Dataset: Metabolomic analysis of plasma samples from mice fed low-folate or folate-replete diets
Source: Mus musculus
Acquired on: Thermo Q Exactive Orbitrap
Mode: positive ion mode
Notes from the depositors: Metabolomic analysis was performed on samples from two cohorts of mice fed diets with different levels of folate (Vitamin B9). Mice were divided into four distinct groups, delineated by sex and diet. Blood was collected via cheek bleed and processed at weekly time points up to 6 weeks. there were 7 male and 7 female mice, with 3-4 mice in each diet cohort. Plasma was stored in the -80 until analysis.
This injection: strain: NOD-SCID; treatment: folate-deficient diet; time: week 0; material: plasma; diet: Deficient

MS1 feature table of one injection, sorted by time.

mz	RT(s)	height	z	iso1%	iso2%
79.021	179	1.0e5	-	-	-
127.050	180	7.2e5	-	-	-
180.066	180	4.0e5	-	-	-
105.033	180	2.8e5	-	-	-
186.076	180	2.5e5	-	-	-
212.176	180	1.9e5	-	-	-
164.082	180	1.7e5	-	-	-
170.081	180	1.5e5	-	-	-
275.105	180	1.3e5	-	-	-
383.112	180	1.3e5	-	-	-
124.076	180	1.3e5	-	-	-
144.066	182	9.8e5	-	-	-
124.052	182	7.5e5	-	-	-
80.049	182	2.5e5	-	-	-
621.062	182	2.4e5	-	-	-
297.154	182	2.3e5	-	-	-
92.045	182	2.2e5	-	-	-
174.058	182	1.6e5	-	-	-
79.041	182	1.3e5	-	-	-
162.055	182	1.2e5	-	-	-
305.160	182	1.2e5	-	-	-
92.676	182	1.1e5	-	-	-
799.602	182	1.0e5	-	-	-
192.069	183	7.2e5	-	-	-
621.563	183	4.0e5	-	-	-
149.096	183	2.7e5	-	-	-
107.070	183	1.8e5	-	-	-
277.118	183	1.7e5	-	-	-
146.063	183	1.4e5	-	-	-
635.157	183	1.3e5	-	-	-
831.570	183	1.2e5	-	-	-
243.134	183	9.9e4	-	-	-
167.107	184	6.7e5	-	-	-
177.066	184	5.3e5	-	-	-
243.101	184	3.5e5	-	-	-
91.971	184	2.5e5	-	-	-
758.495	184	1.9e5	-	-	-
203.128	184	1.9e5	-	-	-
163.075	184	1.3e5	-	-	-
92.639	184	1.3e5	-	-	-
225.123	184	1.2e5	-	-	-
154.097	185	9.8e5	-	-	-
150.058	185	8.9e5	-	-	-
220.108	185	6.9e5	-	-	-
225.110	185	5.2e5	-	-	-
176.118	185	4.7e5	-	-	-
157.170	185	3.0e5	-	-	-
231.124	185	2.8e5	-	-	-
115.050	185	2.4e5	-	-	-
175.048	185	2.2e5	-	-	-
121.101	185	1.5e5	-	-	-
200.083	185	1.4e5	-	-	-
157.097	185	1.3e5	-	-	-
230.102	185	1.3e5	-	-	-
138.066	185	1.3e5	-	-	-
636.555	185	1.1e5	-	-	-
92.082	185	1.1e5	-	-	-
123.092	186	1.7e5	-	-	-
114.055	186	1.6e5	-	-	-
89.729	186	1.5e5	-	-	-
804.403	186	1.4e5	-	-	-
126.055	186	1.3e5	-	-	-
419.133	186	1.2e5	-	-	-
746.603	186	9.2e4	-	-	-
184.108	186	8.9e4	-	-	-
160.097	187	1.0e6	-	-	-
86.060	187	9.3e5	-	-	-
239.175	187	5.6e5	-	-	-
97.040	187	2.8e5	-	-	-
840.733	187	2.1e5	3	85	-
123.044	187	1.3e5	-	-	-
219.195	187	1.2e5	-	-	-
455.178	187	1.2e5	-	-	-
269.090	187	1.2e5	-	-	-
775.391	187	9.2e4	-	-	-
92.602	187	9.0e4	-	-	-
229.097	189	3.9e5	-	-	-
159.092	189	3.7e5	-	-	-
152.107	189	1.9e5	-	-	-
185.117	189	1.9e5	-	-	-
122.060	189	1.6e5	-	-	-
137.060	189	1.3e5	-	-	-
287.269	189	1.2e5	-	-	-
371.315	189	1.2e5	-	-	-
132.048	189	1.1e5	-	-	-
219.174	189	9.2e4	-	-	-
836.076	190	5.9e5	-	-	-
441.115	190	2.7e5	-	-	-
254.102	190	2.2e5	-	-	-
147.984	190	1.7e5	-	-	-
212.179	190	1.5e5	-	-	-
621.815	190	1.5e5	-	-	-
401.247	190	1.0e5	-	-	-
228.123	190	1.0e5	-	-	-
96.044	190	9.2e4	-	-	-
271.319	191	2.4e5	-	-	-
91.971	191	2.0e5	-	-	-
842.735	191	2.0e5	-	-	-
135.080	191	1.7e5	-	-	-
180.069	191	1.7e5	-	-	-
184.097	191	1.7e5	-	-	-
154.063	191	1.2e5	-	-	-
212.128	191	1.2e5	-	-	-
143.126	191	8.8e4	-	-	-
104.071	192	7.3e5	-	-	-
188.071	192	6.1e5	-	-	-
192.087	192	4.7e5	-	-	-
250.093	192	3.4e5	-	-	-
272.185	192	1.8e5	-	-	-
179.104	192	1.6e5	-	-	-
87.044	192	1.6e5	-	-	-
212.081	192	1.3e5	-	-	-
837.546	192	1.1e5	-	-	-
204.123	192	8.9e4	-	-	-
128.071	193	6.1e5	-	-	-
124.112	193	5.0e5	-	-	-
205.097	193	2.9e5	-	-	-
223.118	193	2.2e5	-	-	-
123.048	193	1.9e5	-	-	-
212.109	193	1.5e5	-	-	-
250.988	193	1.2e5	-	-	-
99.055	193	1.1e5	-	-	-
634.539	193	1.0e5	-	-	-
141.066	193	9.6e4	-	-	-
106.086	193	9.0e4	-	-	-
203.139	193	8.8e4	-	-	-
188.128	195	6.2e5	-	-	-
228.232	195	3.2e5	-	-	-
842.401	195	1.9e5	-	-	-
787.663	195	1.7e5	-	-	-
270.154	195	1.7e5	-	-	-
196.043	195	1.4e5	-	-	-
239.975	195	9.4e4	-	-	-
212.175	196	1.6e5	-	-	-
232.118	196	1.1e5	-	-	-
142.123	197	8.3e5	-	-	-
153.091	197	3.2e5	-	-	-
324.845	197	2.2e5	-	-	-
210.110	197	1.8e5	-	-	-
322.847	197	1.5e5	-	-	-
873.771	197	1.4e5	-	-	-
192.123	197	1.2e5	-	-	-
441.224	197	9.6e4	-	-	-
85.076	198	9.3e5	-	-	-
270.315	198	8.8e5	-	-	-
98.071	198	3.5e5	-	-	-
449.107	198	3.0e5	-	-	-
101.071	198	2.0e5	-	-	-
253.128	199	4.5e5	-	-	-
212.085	199	4.0e5	-	-	-
174.149	199	2.7e5	-	-	-
140.071	199	1.7e5	-	-	-
98.060	199	1.6e5	-	-	-
184.170	199	1.5e5	-	-	-
71.049	199	1.3e5	-	-	-
453.239	199	1.2e5	-	-	-
244.154	201	4.9e5	-	-	-
99.044	201	2.7e5	-	-	-
154.086	201	1.7e5	-	-	-
326.843	201	1.1e5	-	-	-
284.147	201	9.8e4	-	-	-
169.122	201	9.7e4	-	-	-
461.107	202	2.2e5	-	-	-
92.083	202	9.7e4	-	-	-
821.587	202	9.1e4	-	-	-
84.284	203	1.0e6	-	-	-
188.092	203	3.4e5	-	-	-
110.060	203	1.7e5	-	-	-
242.223	203	1.6e5	-	-	-
89.729	203	1.2e5	-	-	-
115.087	203	1.0e5	-	-	-
282.191	203	9.5e4	-	-	-
212.897	203	8.8e4	-	-	-
178.053	204	5.3e5	-	-	-
269.149	204	3.1e5	-	-	-
92.045	204	1.7e5	-	-	-
452.737	204	1.6e5	-	-	-
92.732	204	1.2e5	-	-	-
569.343	204	1.1e5	-	-	-
785.648	204	9.3e4	-	-	-
146.081	205	3.0e5	-	-	-
143.082	205	2.0e5	-	-	-
167.074	205	1.9e5	-	-	-
76.039	205	1.8e5	-	-	-
430.380	205	1.5e5	-	-	-
90.066	205	1.5e5	-	-	-
758.639	205	1.4e5	-	-	-
190.144	205	1.3e5	-	-	-
251.000	205	9.9e4	-	-	-
249.185	205	9.2e4	-	-	-
182.081	205	8.9e4	-	-	-
263.139	206	2.0e5	-	-	-
840.398	206	1.2e5	-	-	-
210.080	208	2.7e5	-	-	-
896.768	209	1.8e5	-	-	-
156.063	209	1.3e5	-	-	-
162.076	209	1.0e5	-	-	-
401.247	209	8.9e4	-	-	-
185.092	210	9.3e5	1	11	-
123.964	210	2.1e5	-	-	-
